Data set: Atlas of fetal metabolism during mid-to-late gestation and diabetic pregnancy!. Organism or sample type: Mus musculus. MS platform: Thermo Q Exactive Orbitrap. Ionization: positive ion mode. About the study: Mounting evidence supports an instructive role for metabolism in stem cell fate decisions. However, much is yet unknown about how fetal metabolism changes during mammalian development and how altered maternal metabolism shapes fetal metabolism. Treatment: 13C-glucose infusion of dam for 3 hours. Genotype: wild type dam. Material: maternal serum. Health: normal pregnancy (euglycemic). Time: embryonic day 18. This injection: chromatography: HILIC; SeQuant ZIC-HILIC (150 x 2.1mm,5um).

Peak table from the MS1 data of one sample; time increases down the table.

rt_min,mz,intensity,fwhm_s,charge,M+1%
12.80,162.0755,1.7e4,260,-,-
12.80,227.2110,1.3e4,257,-,-
12.80,165.1131,1.0e4,70,-,-
12.80,101.0711,9.5e3,174,-,-
12.80,204.1224,9.5e3,213,-,-
12.86,212.1254,3.1e4,38,-,-
12.86,212.1048,2.7e4,167,-,-
12.86,175.1767,2.4e4,20,-,-
12.86,177.1115,1.6e4,250,-,-
12.86,228.1222,1.6e4,220,-,-
12.91,313.9819,2.9e4,136,-,-
12.91,212.1481,1.0e4,254,-,-
12.91,262.9427,8.3e3,113,-,-
12.91,357.9716,7.5e3,63,-,-
12.91,235.1166,7.2e3,213,-,-
12.91,157.0854,5.9e3,21,-,-
12.97,189.1420,1.6e4,14,-,-
12.97,336.9136,1.3e4,14,-,-
12.97,176.9610,1.2e4,164,-,-
12.97,295.9717,1.2e4,83,-,-
12.97,189.1224,1.1e4,32,-,-
12.97,312.9854,7.9e3,102,-,-
12.97,134.0444,7.6e3,210,-,-
12.97,344.8907,6.0e3,91,-,-
13.03,189.1061,3.7e4,21,-,-
13.03,189.2023,3.0e4,25,-,-
13.03,189.1248,2.9e4,25,-,-
13.03,189.1598,2.0e4,17,-,-
13.03,90.0916,9.5e3,214,-,-
13.03,302.9157,8.3e3,74,-,-
13.03,416.0261,7.1e3,95,-,-
13.03,397.9142,6.8e3,84,-,-
13.03,749.9889,6.7e3,17,-,-
13.09,211.1159,5.9e4,21,-,-
13.09,190.1311,5.5e4,21,-,-
13.09,391.9588,2.5e4,146,-,-
13.09,212.1783,2.3e4,21,-,-
13.09,144.1127,2.3e4,21,-,-
13.09,233.0977,1.4e4,21,-,-
13.09,400.2216,1.2e4,17,-,-
13.09,309.0925,7.0e3,14,-,-
13.09,317.9409,6.6e3,91,-,-
13.09,185.1531,5.4e3,200,-,-
13.15,189.0633,2.3e4,18,-,-
13.15,146.9799,1.6e4,312,-,-
13.15,174.1119,1.3e4,377,-,-
13.15,380.8928,1.0e4,60,-,-
13.15,300.9272,9.6e3,63,-,-
13.15,434.0367,8.6e3,133,-,-
13.15,115.0865,8.1e3,171,-,-
13.15,399.8893,7.7e3,161,-,-
13.15,192.1668,7.1e3,207,-,-
13.15,444.8922,6.0e3,42,-,-
13.15,781.7578,5.6e3,35,-,-
13.15,334.9108,5.1e3,38,-,-
13.20,390.9624,6.7e3,116,-,-
13.20,242.1569,5.1e3,67,-,-
13.26,244.9318,1.8e4,147,-,-
13.26,202.1065,6.0e3,189,-,-
13.26,304.8981,5.6e3,38,-,-
13.32,396.9141,2.6e4,154,-,-
13.32,147.0760,2.3e4,198,-,-
13.32,236.9973,1.6e4,203,-,-
13.32,212.0572,1.5e4,25,-,-
13.32,118.0509,5.6e3,42,-,-
13.32,338.8827,5.1e3,42,-,-
13.32,118.1001,4.8e3,18,-,-
13.38,395.9179,7.2e3,127,-,-
13.44,322.9088,2.6e4,154,1,19
13.44,402.8734,9.7e3,120,-,-
13.44,332.0527,8.7e3,169,-,-
13.44,181.1217,4.1e3,18,-,-
13.50,142.9477,8.6e4,207,-,-
13.50,212.0111,3.4e4,117,-,-
13.50,400.8860,2.9e4,151,1,19
13.50,318.9374,2.2e4,151,-,-
13.50,158.0807,1.7e4,243,-,-
13.50,230.9894,1.1e4,102,-,-
13.50,324.8975,9.1e3,126,-,-
13.50,321.9124,8.7e3,147,-,-
13.50,212.1182,7.6e3,70,-,-
13.50,212.0777,6.6e3,169,-,-
13.50,112.0757,5.8e3,165,-,-
13.50,134.0807,5.2e3,172,-,-
13.50,474.8915,5.1e3,49,-,-
13.50,353.0252,4.4e3,42,-,-
13.50,138.0546,4.4e3,53,-,-
13.56,215.0154,9.5e4,130,1,19
13.56,212.0600,3.4e4,154,-,-
13.56,215.0933,1.6e4,274,-,-
13.56,158.9215,1.2e4,193,-,-
13.56,81.0174,6.3e3,210,-,-
13.56,104.0425,6.1e3,134,-,-
13.56,216.1224,5.9e3,64,-,-
13.56,118.0514,5.8e3,78,-,-
13.56,171.0527,5.3e3,84,-,-
13.56,249.1953,4.3e3,46,-,-
13.56,218.0254,4.0e3,32,-,-
13.62,405.1978,4.9e3,21,-,-
13.62,149.0593,4.2e3,28,-,-
13.73,139.0498,8.0e3,223,-,-
13.73,114.0549,6.8e3,210,-,-
13.73,171.0879,6.3e3,32,-,-
13.73,251.0687,5.3e3,74,-,-
13.73,229.1537,5.1e3,46,-,-
13.73,126.0529,4.6e3,32,-,-
13.79,274.9582,1.0e5,25,-,-
13.79,284.8689,6.2e4,25,-,-
13.79,316.0821,2.2e4,88,-,-
13.79,417.8634,2.2e4,18,-,-
13.79,306.8507,1.7e4,25,-,-
13.79,439.8456,1.7e4,21,-,-
13.79,325.8952,1.5e4,25,-,-
13.79,278.8608,1.1e4,18,-,-
13.79,106.0863,1.0e4,250,-,-
13.79,469.0187,9.4e3,18,-,-
13.79,495.8462,7.7e3,18,-,-
13.79,117.0658,7.0e3,214,-,-
13.79,244.1168,6.6e3,190,-,-
13.79,262.1426,5.9e3,172,-,-
13.79,220.1767,4.5e3,28,-,-
13.79,264.1582,4.5e3,25,-,-
13.79,118.1200,4.2e3,28,-,-
13.85,257.9317,3.5e5,21,-,-
13.85,262.8871,1.2e5,25,-,-
13.85,279.9136,6.8e4,25,-,-
13.85,434.8901,5.2e4,18,-,-
13.85,212.1272,3.7e4,53,-,-
13.85,300.8428,1.2e4,21,-,-
13.85,148.0600,8.9e3,213,-,-
13.85,444.8005,8.9e3,14,-,-
13.85,490.8908,7.3e3,14,-,-
13.85,154.0858,4.4e3,57,-,-
13.91,212.0628,2.9e4,49,-,-
13.91,136.0423,2.0e4,177,-,-
13.91,294.1002,7.8e3,25,-,-
13.91,118.0724,5.5e3,168,-,-
13.91,204.1589,4.3e3,28,-,-
13.91,197.1529,4.1e3,35,-,-
13.97,315.0784,2.1e5,91,-,-
13.97,76.0397,5.3e4,175,-,-
13.97,129.0656,6.5e3,116,-,-
14.03,337.8976,2.3e5,21,-,-
14.03,354.9241,1.6e5,21,-,-
14.03,359.8794,7.6e4,21,-,-
14.03,342.8530,7.1e4,21,-,-
14.03,364.8348,5.7e4,21,-,-
14.03,212.1781,2.4e4,31,-,-
14.03,386.8165,1.6e4,21,-,-
14.03,212.1355,1.1e4,123,-,-
14.03,380.8086,9.8e3,14,-,-
14.03,342.2007,8.6e3,106,-,-
14.03,474.8699,7.0e3,14,-,-
14.03,289.0476,4.8e3,14,-,-
14.08,212.0837,3.4e4,217,-,-
14.08,315.1569,2.2e4,175,-,-
14.08,212.0558,1.1e4,35,-,-
14.08,104.0988,5.4e3,56,-,-
14.08,278.2103,5.2e3,46,-,-
14.08,401.8856,5.1e3,53,-,-
14.08,236.1116,4.9e3,71,-,-
14.08,127.0751,4.5e3,49,-,-
14.21,167.1061,7.5e3,199,-,-
14.21,201.1229,6.1e3,179,-,-
14.21,166.0970,5.8e3,127,-,-
14.21,177.0541,5.8e3,196,-,-
14.21,274.2728,5.0e3,91,-,-
14.21,160.1076,4.5e3,28,-,-
14.21,331.0007,4.3e3,56,-,-
14.26,194.0839,1.6e5,278,-,-
14.26,198.9427,1.3e4,165,-,-
14.26,151.0861,5.5e3,77,-,-
14.32,261.1199,3.7e4,216,-,-
14.32,164.0913,1.6e4,250,-,-
14.32,196.0799,8.9e3,213,-,-
14.32,277.0937,8.7e3,172,-,-
14.32,401.2460,8.2e3,203,-,-
14.32,195.0646,6.7e3,196,-,-
14.32,240.1698,5.3e3,35,-,-
14.32,382.1987,5.2e3,98,-,-
14.38,212.0141,3.1e4,42,-,-
14.38,365.2053,6.1e3,186,-,-
14.38,118.0509,5.8e3,122,-,-
14.38,177.0855,4.9e3,179,-,-
14.38,225.1224,4.0e3,31,-,-
14.44,300.2003,4.4e3,42,-,-
14.50,173.0803,7.1e3,210,-,-
14.50,199.9969,6.0e3,151,-,-
14.50,117.1386,6.0e3,199,-,-
14.50,216.1225,5.6e3,46,-,-
14.50,253.1790,5.3e3,175,-,-
14.55,122.0810,4.1e4,223,-,-
14.55,212.1258,3.4e4,35,-,-
14.55,218.1379,6.9e3,193,-,-
14.55,123.1166,5.4e3,199,-,-
14.55,262.1230,5.2e3,84,-,-
14.55,187.0959,5.1e3,169,-,-
14.55,126.0547,4.8e3,42,-,-
14.55,186.1232,4.6e3,134,-,-
14.61,234.0762,3.6e5,248,-,-
